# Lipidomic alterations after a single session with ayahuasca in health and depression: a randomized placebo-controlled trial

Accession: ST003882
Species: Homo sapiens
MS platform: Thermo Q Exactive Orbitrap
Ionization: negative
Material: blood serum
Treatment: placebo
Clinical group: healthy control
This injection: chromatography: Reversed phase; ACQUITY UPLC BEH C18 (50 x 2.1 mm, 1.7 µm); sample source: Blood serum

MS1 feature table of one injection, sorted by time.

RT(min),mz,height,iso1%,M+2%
10.31,285.2072,1.8e5,-,-
10.33,635.3244,3.6e5,-,-
10.34,217.0135,4.1e5,-,-
10.34,767.2861,2.5e5,-,-
10.34,378.9855,2.1e5,-,-
10.34,271.1189,1.9e5,-,-
10.34,440.9498,1.8e5,-,-
10.35,156.9441,3.7e5,-,-
10.35,469.3116,2.6e5,-,-
10.35,257.1397,2.6e5,-,-
10.35,397.9312,1.8e5,-,-
10.35,172.1424,1.5e5,-,-
10.36,200.9451,2.7e5,-,-
10.36,156.9984,2.4e5,-,-
10.36,338.9135,2.3e5,-,-
10.36,420.9167,2.3e5,-,-
10.36,431.2282,2.2e5,-,-
10.36,751.5681,1.8e5,-,-
10.37,241.1082,3.1e5,-,-
10.37,973.7842,2.9e5,-,-
10.37,522.2391,2.8e5,-,-
10.37,819.3129,2.7e5,-,-
10.37,217.1081,2.6e5,-,-
10.37,287.0446,2.2e5,-,-
10.37,306.0267,2.2e5,-,-
10.37,435.8613,2.2e5,-,-
10.37,300.9123,2.2e5,-,-
10.37,276.9316,1.6e5,-,-
10.39,512.8558,2.6e5,-,-
10.39,331.1399,2.5e5,-,-
10.39,211.1342,2.2e5,-,-
10.39,430.8357,2.0e5,-,-
10.39,825.3071,1.7e5,-,-
10.40,494.8279,3.6e5,-,-
10.40,733.5664,3.4e5,-,-
10.40,327.2542,2.6e5,-,-
10.40,273.1346,2.6e5,-,-
10.40,468.8372,2.5e5,-,-
10.40,135.0452,2.4e5,-,-
10.40,670.5747,2.3e5,-,-
10.40,301.0777,1.9e5,-,-
10.40,192.1393,1.7e5,-,-
10.41,369.3011,3.0e5,-,-
10.41,328.8847,2.9e5,-,-
10.41,287.9116,2.8e5,-,-
10.41,804.2632,2.3e5,-,-
10.41,203.0297,2.2e5,-,-
10.41,375.1662,1.9e5,-,-
10.41,386.9825,1.7e5,-,-
10.42,235.9536,3.3e5,-,-
10.42,769.3167,3.0e5,-,-
10.42,695.6300,2.7e5,-,-
10.42,686.5692,2.7e5,-,-
10.42,828.2831,2.2e5,-,-
10.42,661.6137,2.1e5,-,-
10.44,401.9997,2.6e5,-,-
10.45,301.0108,3.2e5,-,-
10.45,313.9312,2.7e5,-,-
10.45,437.2763,2.6e5,-,-
10.45,216.9180,2.4e5,-,-
10.45,632.8436,2.4e5,-,-
10.45,174.9925,2.3e5,-,-
10.45,345.1555,2.2e5,-,-
10.45,403.2339,1.9e5,-,-
10.46,621.2077,3.8e5,-,-
10.46,332.8840,3.5e5,-,-
10.46,510.9182,3.2e5,-,-
10.46,421.2993,3.0e5,-,-
10.46,359.1713,2.8e5,-,-
10.46,556.8567,2.8e5,-,-
10.46,602.3104,2.6e5,-,-
10.46,216.9889,2.5e5,-,-
10.46,334.9384,2.5e5,-,-
10.47,294.8884,4.2e5,-,-
10.47,312.8991,4.1e5,-,-
10.47,375.8944,4.0e5,-,-
10.47,768.3158,3.7e5,-,-
10.47,376.8914,3.0e5,-,-
10.47,413.2210,2.9e5,-,-
10.47,592.9213,2.6e5,-,-
10.47,343.1762,2.6e5,-,-
10.47,328.9590,2.4e5,-,-
10.48,742.2983,4.4e5,-,-
10.48,537.3813,4.1e5,-,-
10.48,689.3092,3.5e5,-,-
10.48,271.1189,2.5e5,-,-
10.48,357.1920,2.4e5,-,-
10.48,495.3380,2.4e5,-,-
10.48,839.3261,1.9e5,-,-
10.48,490.2509,1.8e5,-,-
10.49,674.3496,4.7e5,-,-
10.49,676.2926,4.6e5,-,-
10.49,868.6075,4.5e5,43,-
10.49,765.3409,4.0e5,-,-
10.49,445.2577,3.4e5,-,-
10.49,209.0043,3.4e5,-,-
10.49,314.9805,3.3e5,-,-
10.49,216.0044,2.9e5,-,-
10.49,544.2312,2.5e5,-,-
10.49,178.9428,2.4e5,-,-
10.49,552.3653,2.2e5,-,-
10.51,276.9431,4.7e5,-,-
10.51,442.9799,3.7e5,-,-
10.51,290.8836,3.1e5,-,-
10.51,437.0257,2.9e5,-,-
10.51,478.9856,2.7e5,-,-
10.51,252.9788,2.6e5,-,-
10.51,224.0232,2.4e5,-,-
10.51,339.3267,2.3e5,-,-
10.51,562.2888,2.1e5,-,-
10.51,512.8378,1.9e5,-,-
10.52,663.6295,4.1e5,-,-
10.52,688.3108,4.0e5,-,-
10.52,634.3283,3.0e5,-,-
10.52,254.9067,2.8e5,-,-
10.52,572.8231,2.7e5,-,-
10.52,209.9341,2.4e5,-,-
10.52,229.1079,2.0e5,-,-
10.53,635.3242,4.7e5,-,-
10.53,526.3313,4.5e5,-,-
10.53,373.0106,3.6e5,-,-
10.53,547.2610,3.5e5,-,-
10.53,372.8864,3.5e5,-,-
10.53,314.9158,3.4e5,-,-
10.53,711.3429,3.3e5,-,-
10.53,431.2285,2.9e5,-,-
10.53,360.0169,2.6e5,-,-
10.53,435.8611,2.6e5,-,-
10.53,323.2206,2.5e5,-,-
10.53,300.9121,2.4e5,-,-
10.53,183.0329,2.3e5,-,-
10.53,621.0010,2.1e5,-,-
10.54,256.9460,4.3e5,-,-
10.54,659.3709,4.3e5,-,-
10.54,302.9991,4.0e5,-,-
10.54,630.3421,3.9e5,-,-
10.54,371.8686,2.5e5,-,-
10.55,141.0111,4.7e5,-,-
10.55,531.2839,3.6e5,-,-
10.55,350.9478,3.3e5,-,-
10.55,402.9975,3.0e5,-,-
10.55,469.0295,2.4e5,-,-
10.55,346.8786,2.4e5,-,-
10.56,255.9489,3.9e5,-,-
10.56,750.3043,3.7e5,-,-
10.56,561.4522,3.6e5,-,-
10.56,621.4738,3.5e5,-,-
10.56,396.8766,3.4e5,-,-
10.56,713.3014,2.9e5,-,-
10.56,661.5261,2.8e5,-,-
10.56,354.9258,2.2e5,-,-
10.56,113.0609,2.0e5,-,-
10.56,271.2284,2.0e5,-,-
10.58,492.9622,3.5e5,-,-
10.58,156.0013,3.3e5,-,-
10.58,375.2937,3.0e5,-,-
10.58,595.2773,2.9e5,-,-
10.58,269.0132,2.6e5,-,-
10.58,471.2793,2.4e5,-,-
10.59,689.5575,4.5e5,-,-
10.59,428.9154,3.9e5,-,-
10.59,336.9519,3.6e5,-,-
10.59,707.6557,3.6e5,-,-
10.59,697.3271,3.2e5,-,-
10.59,353.9293,3.0e5,-,-
10.59,447.3334,2.7e5,-,-
10.59,199.0977,2.6e5,-,-
10.59,397.9310,2.6e5,-,-
10.60,491.2460,2.9e5,-,-
10.60,675.3466,2.6e5,-,-
10.60,401.9995,2.5e5,-,-
10.60,330.9471,2.3e5,-,-
10.61,141.0119,4.2e5,-,-
10.61,545.4575,3.3e5,-,-
10.61,275.0264,3.2e5,-,-
10.61,325.3113,2.7e5,-,-
10.61,753.3411,2.2e5,-,-
10.62,315.9273,4.3e5,-,-
10.62,301.1657,2.6e5,-,-
10.64,643.5551,4.5e5,-,-
10.64,350.8501,4.1e5,-,-
10.64,670.5742,3.9e5,-,-
10.64,287.0448,3.4e5,-,-
10.64,472.9170,3.4e5,-,-
10.64,557.3002,3.3e5,-,-
10.64,621.0020,2.9e5,-,-
10.64,512.8555,2.4e5,-,-
10.64,417.3222,2.1e5,-,-
10.64,500.9166,2.0e5,-,-
10.65,568.3532,4.2e5,-,-
10.65,608.4532,3.8e5,-,-
10.65,550.8398,3.4e5,-,-
10.65,376.8914,3.3e5,-,-
10.65,306.0267,3.1e5,-,-
10.65,172.1425,2.4e5,-,-
10.66,725.2846,4.4e5,-,-
10.66,711.3040,4.3e5,-,-
10.66,639.2646,3.3e5,-,-
10.66,338.9136,3.3e5,-,-
10.66,561.3265,3.3e5,-,-
